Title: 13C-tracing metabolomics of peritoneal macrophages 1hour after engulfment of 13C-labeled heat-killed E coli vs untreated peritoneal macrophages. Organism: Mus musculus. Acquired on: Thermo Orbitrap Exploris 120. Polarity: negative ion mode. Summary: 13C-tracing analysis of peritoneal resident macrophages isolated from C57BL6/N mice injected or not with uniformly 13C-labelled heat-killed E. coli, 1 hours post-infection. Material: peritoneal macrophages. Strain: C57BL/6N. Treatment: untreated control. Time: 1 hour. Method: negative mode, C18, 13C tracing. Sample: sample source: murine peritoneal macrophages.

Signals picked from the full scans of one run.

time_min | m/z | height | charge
0.56 | 212.023 | 3.2e5 | -
0.56 | 88.040 | 2.9e5 | -
0.56 | 225.841 | 2.9e5 | -
0.56 | 72.993 | 2.7e5 | -
0.56 | 149.056 | 2.7e5 | -
0.56 | 286.969 | 2.6e5 | -
0.56 | 169.833 | 2.2e5 | -
0.56 | 151.063 | 2.2e5 | -
0.56 | 231.087 | 2.2e5 | -
0.56 | 412.882 | 2.1e5 | -
0.56 | 390.900 | 1.9e5 | -
0.56 | 233.007 | 1.9e5 | -
0.56 | 253.050 | 1.8e5 | -
0.56 | 189.864 | 1.6e5 | -
0.56 | 287.841 | 1.5e5 | -
0.56 | 99.926 | 1.5e5 | -
0.56 | 290.775 | 1.5e5 | -
0.56 | 144.030 | 1.5e5 | -
0.56 | 178.940 | 1.5e5 | -
0.56 | 95.952 | 1.5e5 | -
0.56 | 116.035 | 1.4e5 | -
0.56 | 217.072 | 1.4e5 | -
0.56 | 152.887 | 1.4e5 | -
0.56 | 346.992 | 1.4e5 | -
0.56 | 112.937 | 1.4e5 | -
0.56 | 119.035 | 1.4e5 | -
0.56 | 539.949 | 1.4e5 | -
0.56 | 242.991 | 1.3e5 | -
0.56 | 162.839 | 1.3e5 | -
0.56 | 224.843 | 1.3e5 | -
0.56 | 137.987 | 1.2e5 | -
0.56 | 142.999 | 1.2e5 | -
0.56 | 322.072 | 1.1e5 | -
0.56 | 261.098 | 1.0e5 | -
0.56 | 159.030 | 9.9e4 | -
0.56 | 445.016 | 9.7e4 | -
0.56 | 217.108 | 8.7e4 | -
0.57 | 115.004 | 8.9e5 | -
0.57 | 226.996 | 5.6e5 | -
0.57 | 87.009 | 5.0e5 | -
0.57 | 167.834 | 4.5e5 | -
0.57 | 122.976 | 4.4e5 | -
0.57 | 302.055 | 4.1e5 | -
0.57 | 314.906 | 3.6e5 | -
0.57 | 243.968 | 3.1e5 | -
0.57 | 167.837 | 2.6e5 | -
0.57 | 156.925 | 2.2e5 | -
0.57 | 208.986 | 2.2e5 | -
0.57 | 288.998 | 2.1e5 | -
0.57 | 228.993 | 2.0e5 | -
0.57 | 140.986 | 1.7e5 | -
0.57 | 351.977 | 1.7e5 | -
0.57 | 379.972 | 1.7e5 | -
0.57 | 307.074 | 1.7e5 | -
0.57 | 154.869 | 1.6e5 | -
0.57 | 157.062 | 1.6e5 | -
0.57 | 93.021 | 1.5e5 | -
0.57 | 245.114 | 1.3e5 | -
0.57 | 173.057 | 1.3e5 | -
0.57 | 189.862 | 1.3e5 | -
0.57 | 179.892 | 1.2e5 | -
0.57 | 198.899 | 1.2e5 | -
0.57 | 247.094 | 1.2e5 | -
0.57 | 157.863 | 1.1e5 | -
0.57 | 290.088 | 1.1e5 | -
0.57 | 406.002 | 9.6e4 | -
0.57 | 189.040 | 9.0e5 | -
0.57 | 126.965 | 8.4e5 | -
0.57 | 352.082 | 6.1e5 | -
0.57 | 183.016 | 5.6e5 | -
0.57 | 216.928 | 4.7e5 | -
0.57 | 304.061 | 3.4e5 | -
0.57 | 272.089 | 2.2e5 | -
0.57 | 320.056 | 2.1e5 | -
0.57 | 158.952 | 1.8e5 | -
0.57 | 328.059 | 1.8e5 | -
0.57 | 111.020 | 1.5e5 | -
0.57 | 321.966 | 1.5e5 | -
0.57 | 66.010 | 1.5e5 | -
0.57 | 502.030 | 1.5e5 | -
0.57 | 426.035 | 1.4e5 | -
0.57 | 205.072 | 1.4e5 | -
0.57 | 201.077 | 1.3e5 | -
0.57 | 303.141 | 1.3e5 | -
0.57 | 477.948 | 1.3e5 | -
0.57 | 113.024 | 1.1e5 | -
0.57 | 156.866 | 8.9e4 | -
0.58 | 237.989 | 4.0e5 | -
0.58 | 110.976 | 3.1e5 | -
0.58 | 280.036 | 2.7e5 | -
0.58 | 218.035 | 2.5e5 | -
0.58 | 126.905 | 2.5e5 | -
0.58 | 304.034 | 1.6e5 | -
0.58 | 161.914 | 1.3e5 | -
0.58 | 168.014 | 1.2e5 | -
0.58 | 220.032 | 1.1e5 | -
0.58 | 215.056 | 9.8e4 | -
0.58 | 231.969 | 9.1e4 | -
0.58 | 168.043 | 5.6e5 | -
0.58 | 165.019 | 4.4e5 | -
0.58 | 98.967 | 2.0e5 | -
0.59 | 155.866 | 6.9e5 | -
0.59 | 210.931 | 1.5e5 | -
0.59 | 109.041 | 8.9e4 | -
0.59 | 444.033 | 9.1e5 | -
0.59 | 197.808 | 1.9e5 | -
0.59 | 211.929 | 1.6e5 | -
0.59 | 195.811 | 1.2e5 | -
0.59 | 383.966 | 1.1e5 | -
0.60 | 217.003 | 5.1e5 | 1
0.60 | 150.890 | 2.4e5 | -
0.60 | 189.004 | 2.2e5 | -
0.60 | 153.982 | 1.7e5 | -
0.60 | 274.141 | 8.5e4 | -
0.60 | 431.091 | 4.8e5 | -
0.60 | 471.071 | 4.3e5 | -
0.60 | 243.966 | 4.3e5 | -
0.60 | 181.966 | 3.4e5 | -
0.60 | 214.049 | 2.9e5 | -
0.60 | 79.957 | 2.1e5 | -
0.60 | 444.976 | 2.0e5 | -
0.60 | 288.929 | 1.9e5 | -
0.60 | 384.037 | 1.2e5 | -
0.60 | 569.991 | 9.0e4 | -
0.60 | 183.963 | 8.8e4 | -
0.60 | 239.017 | 8.6e4 | -
0.60 | 624.066 | 6.6e5 | -
0.60 | 74.025 | 5.8e5 | -
0.60 | 787.117 | 5.7e5 | -
0.60 | 104.035 | 5.4e5 | -
0.60 | 597.029 | 5.3e5 | -
0.60 | 346.999 | 4.4e5 | -
0.60 | 540.054 | 3.5e5 | -
0.60 | 749.081 | 3.2e5 | -
0.60 | 722.043 | 2.8e5 | -
0.60 | 242.080 | 2.7e5 | -
0.60 | 381.110 | 2.6e5 | -
0.60 | 208.908 | 2.5e5 | -
0.60 | 131.046 | 2.4e5 | -
0.60 | 474.009 | 2.1e5 | -
0.60 | 521.033 | 1.9e5 | -
0.60 | 210.905 | 1.7e5 | -
0.60 | 847.057 | 1.6e5 | -
0.60 | 115.051 | 1.2e5 | -
0.60 | 599.024 | 9.4e4 | -
0.60 | 411.984 | 8.7e4 | -
0.60 | 299.969 | 8.5e4 | -
0.61 | 88.040 | 6.5e5 | -
0.61 | 612.136 | 6.1e5 | -
0.61 | 83.025 | 4.0e5 | -
0.61 | 312.823 | 3.9e5 | -
0.61 | 125.007 | 3.7e5 | -
0.61 | 118.051 | 3.5e5 | -
0.61 | 192.913 | 3.5e5 | -
0.61 | 79.957 | 3.3e5 | -
0.61 | 336.060 | 3.1e5 | -
0.61 | 737.150 | 3.0e5 | -
0.61 | 222.924 | 2.8e5 | -
0.61 | 223.933 | 2.7e5 | -
0.61 | 585.098 | 2.6e5 | -
0.61 | 501.047 | 2.6e5 | -
0.61 | 316.117 | 2.1e5 | -
0.61 | 374.037 | 2.0e5 | -
0.61 | 130.051 | 1.8e5 | -
0.61 | 224.921 | 1.5e5 | -
0.61 | 108.012 | 1.5e5 | -
0.61 | 125.004 | 1.3e5 | -
0.61 | 411.004 | 1.3e5 | -
0.61 | 205.922 | 1.3e5 | -
0.61 | 238.088 | 1.3e5 | -
0.61 | 300.967 | 1.0e5 | -
0.61 | 430.954 | 9.7e4 | -
0.61 | 235.076 | 9.7e4 | -
0.61 | 646.048 | 9.6e4 | -
0.61 | 250.021 | 9.2e4 | -
0.61 | 181.072 | 9.6e5 | -
0.61 | 335.069 | 7.8e5 | 1
0.61 | 417.155 | 3.4e5 | -
0.61 | 217.048 | 3.0e5 | -
0.61 | 384.088 | 2.3e5 | -
0.61 | 119.035 | 2.0e5 | -
0.61 | 475.190 | 1.8e5 | -
0.61 | 225.062 | 1.8e5 | -
0.61 | 117.056 | 1.4e5 | -
0.61 | 410.127 | 1.4e5 | -
0.61 | 174.088 | 1.1e5 | -
0.61 | 146.082 | 8.9e4 | -
0.61 | 281.997 | 8.8e4 | -
0.62 | 277.033 | 3.9e5 | -
0.62 | 278.981 | 3.8e5 | -
0.62 | 161.046 | 3.1e5 | -
0.62 | 304.071 | 2.2e5 | -
0.62 | 126.905 | 2.2e5 | -
0.62 | 466.124 | 1.8e5 | -
0.62 | 143.035 | 1.7e5 | -
0.62 | 220.119 | 1.1e5 | -
0.62 | 194.049 | 1.1e5 | -
0.62 | 238.091 | 9.6e4 | -
0.62 | 235.974 | 7.5e5 | -
0.62 | 234.976 | 6.0e5 | 1
0.62 | 341.109 | 1.3e5 | -
0.62 | 216.854 | 1.0e5 | -
0.62 | 401.130 | 9.8e4 | -
0.63 | 114.056 | 8.2e5 | -
0.63 | 285.989 | 3.3e5 | -
0.63 | 105.017 | 2.8e5 | -
0.63 | 154.062 | 2.3e5 | -
0.63 | 116.072 | 9.0e5 | -
0.63 | 129.056 | 7.9e5 | -
0.63 | 259.082 | 7.4e5 | -
0.63 | 143.071 | 7.3e5 | -
0.63 | 173.046 | 7.0e5 | -
0.63 | 157.051 | 6.0e5 | -
0.63 | 159.066 | 6.0e5 | -
0.63 | 301.093 | 6.0e5 | -
0.63 | 101.024 | 5.1e5 | -
0.63 | 127.040 | 3.5e5 | -
0.63 | 245.067 | 3.4e5 | -
0.63 | 97.066 | 3.3e5 | -
0.63 | 219.087 | 3.2e5 | -
0.63 | 127.076 | 3.0e5 | -
0.63 | 131.071 | 2.7e5 | -
0.63 | 87.045 | 2.5e5 | -
0.63 | 217.072 | 2.2e5 | -
0.64 | 315.109 | 9.5e5 | -
0.64 | 303.109 | 9.3e5 | -
0.64 | 129.019 | 8.9e5 | -
0.64 | 183.103 | 8.5e5 | -
0.64 | 373.150 | 8.5e5 | -
0.64 | 285.098 | 8.4e5 | -
0.64 | 201.077 | 8.3e5 | -
0.64 | 159.103 | 8.3e5 | -
0.64 | 197.082 | 7.1e5 | -
0.64 | 303.145 | 7.0e5 | -
0.64 | 145.087 | 7.0e5 | -
0.64 | 239.093 | 6.9e5 | -
0.64 | 247.119 | 6.7e5 | -
0.64 | 169.087 | 6.5e5 | -
0.64 | 245.139 | 6.5e5 | -
0.64 | 385.150 | 6.4e5 | -
0.64 | 121.030 | 6.3e5 | -
0.64 | 347.135 | 6.3e5 | -
0.64 | 231.124 | 6.2e5 | -
0.64 | 241.072 | 6.1e5 | -
0.64 | 211.098 | 5.9e5 | -
0.64 | 261.098 | 5.9e5 | -
0.64 | 371.135 | 5.8e5 | -
0.64 | 289.093 | 5.6e5 | -
0.64 | 173.082 | 5.4e5 | -
0.64 | 137.036 | 5.4e5 | -
0.64 | 183.066 | 5.2e5 | -
0.64 | 111.009 | 5.1e5 | -
0.64 | 145.051 | 4.6e5 | -
0.64 | 229.072 | 4.5e5 | -
0.64 | 167.071 | 4.4e5 | -
0.64 | 173.118 | 4.3e5 | -
0.64 | 101.061 | 4.3e5 | -
0.64 | 164.072 | 4.0e5 | -
0.64 | 233.103 | 3.6e5 | -
0.64 | 369.120 | 3.1e5 | -
0.64 | 155.071 | 2.9e5 | -
0.64 | 247.082 | 2.9e5 | -
0.64 | 73.029 | 2.4e5 | -
0.64 | 113.061 | 2.3e5 | -
0.64 | 307.112 | 2.3e5 | -
0.64 | 115.076 | 2.3e5 | -
0.64 | 115.040 | 2.3e5 | -
0.64 | 155.108 | 2.3e5 | -
0.64 | 165.019 | 2.1e5 | -
0.64 | 112.052 | 1.9e5 | -
0.64 | 243.009 | 6.8e5 | -
0.64 | 210.983 | 4.6e5 | -
0.64 | 164.000 | 2.6e5 | -
0.64 | 221.121 | 1.4e5 | -
0.64 | 74.962 | 1.1e5 | -
0.64 | 146.035 | 8.4e4 | -
0.65 | 159.939 | 8.3e5 | -
0.65 | 178.973 | 7.9e5 | -
0.65 | 205.035 | 4.7e5 | -
0.65 | 161.936 | 3.5e5 | -
0.65 | 191.995 | 1.6e5 | -
0.65 | 164.957 | 1.5e5 | -
0.65 | 354.961 | 8.9e5 | -
0.65 | 215.033 | 7.7e5 | -
0.65 | 326.966 | 6.4e5 | -
0.65 | 206.010 | 5.8e5 | -
0.65 | 260.976 | 4.9e5 | -
0.65 | 233.030 | 3.3e5 | -
0.65 | 101.934 | 3.0e5 | -
0.65 | 268.942 | 2.8e5 | -
0.65 | 316.984 | 2.8e5 | -
0.65 | 200.955 | 2.8e5 | -
0.65 | 394.954 | 2.4e5 | -
0.65 | 204.124 | 2.4e5 | -
0.65 | 131.944 | 2.1e5 | -
0.65 | 312.951 | 2.1e5 | -
0.65 | 350.927 | 2.0e5 | -
0.65 | 476.957 | 2.0e5 | -
0.65 | 432.931 | 1.9e5 | -
0.65 | 508.938 | 1.9e5 | -
0.65 | 500.919 | 1.8e5 | -
0.65 | 320.971 | 1.4e5 | -
0.65 | 129.092 | 1.1e5 | -
0.65 | 518.967 | 9.0e5 | 1
0.65 | 282.958 | 8.6e5 | -
0.65 | 556.944 | 8.3e5 | 1
0.65 | 179.056 | 8.1e5 | -
0.65 | 112.988 | 6.8e5 | -
0.65 | 239.078 | 6.7e5 | -
0.65 | 364.961 | 5.4e5 | -
0.65 | 71.014 | 5.0e5 | -
0.65 | 704.919 | 5.0e5 | -
0.65 | 408.969 | 4.5e5 | -
0.65 | 490.973 | 3.5e5 | -
0.65 | 118.970 | 3.5e5 | -
0.65 | 446.964 | 3.1e5 | -
0.65 | 467.011 | 2.5e5 | -
0.65 | 358.995 | 2.4e5 | -
0.65 | 550.947 | 2.1e5 | -
0.65 | 350.945 | 2.0e5 | -
0.65 | 398.988 | 2.0e5 | -
0.65 | 504.952 | 1.8e5 | -
0.65 | 648.893 | 1.8e5 | -
0.65 | 219.015 | 1.8e5 | -
0.65 | 115.921 | 1.8e5 | -
0.65 | 572.976 | 1.7e5 | -
0.65 | 517.956 | 1.5e5 | -
0.65 | 548.978 | 1.5e5 | -
0.65 | 466.975 | 1.4e5 | -
0.66 | 455.014 | 6.5e5 | -
0.66 | 551.033 | 6.4e5 | -
0.66 | 656.997 | 4.9e5 | -
0.66 | 600.971 | 4.9e5 | -
0.66 | 622.916 | 4.8e5 | 1
0.66 | 502.936 | 4.5e5 | -
0.66 | 662.909 | 4.5e5 | -
0.66 | 584.939 | 4.3e5 | -
0.66 | 786.922 | 3.4e5 | -
0.66 | 666.942 | 3.2e5 | -
0.66 | 591.025 | 2.9e5 | -
0.66 | 728.880 | 2.9e5 | -
0.66 | 762.961 | 2.6e5 | -
0.66 | 276.992 | 2.5e5 | -
0.66 | 370.992 | 2.5e5 | -
0.66 | 382.956 | 2.4e5 | -
0.66 | 690.903 | 2.4e5 | -
0.66 | 760.886 | 2.2e5 | -
0.66 | 537.017 | 2.2e5 | -
0.66 | 826.915 | 2.2e5 | -
0.66 | 589.930 | 2.1e5 | -
0.66 | 768.873 | 2.0e5 | -
0.66 | 802.953 | 2.0e5 | -
0.66 | 287.977 | 1.9e5 | -
0.66 | 630.932 | 1.9e5 | -
0.66 | 464.959 | 1.9e5 | -
0.66 | 529.940 | 1.9e5 | -
0.66 | 601.911 | 1.9e5 | -
0.66 | 570.942 | 1.9e5 | -
0.66 | 706.935 | 1.7e5 | -
0.66 | 850.876 | 1.7e5 | -
0.66 | 507.927 | 1.6e5 | -
0.66 | 577.950 | 1.6e5 | -
0.66 | 635.905 | 1.5e5 | -
0.66 | 792.834 | 1.5e5 | -
0.66 | 633.035 | 1.5e5 | -
0.66 | 590.940 | 1.4e5 | -
0.66 | 565.969 | 1.4e5 | -
0.66 | 234.981 | 1.3e5 | -
0.66 | 619.020 | 9.7e4 | -
0.66 | 385.008 | 8.9e5 | -
0.66 | 560.978 | 8.0e5 | -
0.66 | 75.009 | 6.9e5 | -
0.66 | 638.947 | 6.5e5 | -
0.66 | 495.006 | 5.1e5 | -
0.66 | 580.906 | 4.5e5 | 1
0.66 | 288.989 | 3.5e5 | -
0.66 | 744.912 | 3.3e5 | -
0.66 | 696.989 | 3.3e5 | -
0.66 | 720.951 | 3.1e5 | -
0.66 | 524.938 | 2.8e5 | -
0.66 | 318.979 | 2.7e5 | -
0.66 | 642.981 | 2.7e5 | -
0.66 | 608.901 | 2.4e5 | -
0.66 | 536.948 | 2.3e5 | -
0.66 | 631.911 | 2.1e5 | -
0.66 | 643.891 | 1.9e5 | -
0.66 | 521.924 | 1.8e5 | -
0.66 | 514.934 | 1.6e5 | -
0.66 | 802.896 | 1.5e5 | -
0.66 | 748.945 | 1.3e5 | -
0.66 | 834.845 | 1.2e5 | -
0.66 | 630.981 | 1.2e5 | -
0.66 | 736.924 | 1.2e5 | -
0.66 | 183.014 | 1.2e5 | -
0.66 | 682.916 | 1.2e5 | -
0.66 | 194.989 | 1.2e5 | -
0.66 | 124.002 | 1.2e5 | -
0.66 | 892.886 | 1.1e5 | -
0.67 | 320.997 | 7.4e5 | -
0.67 | 680.958 | 6.1e5 | -
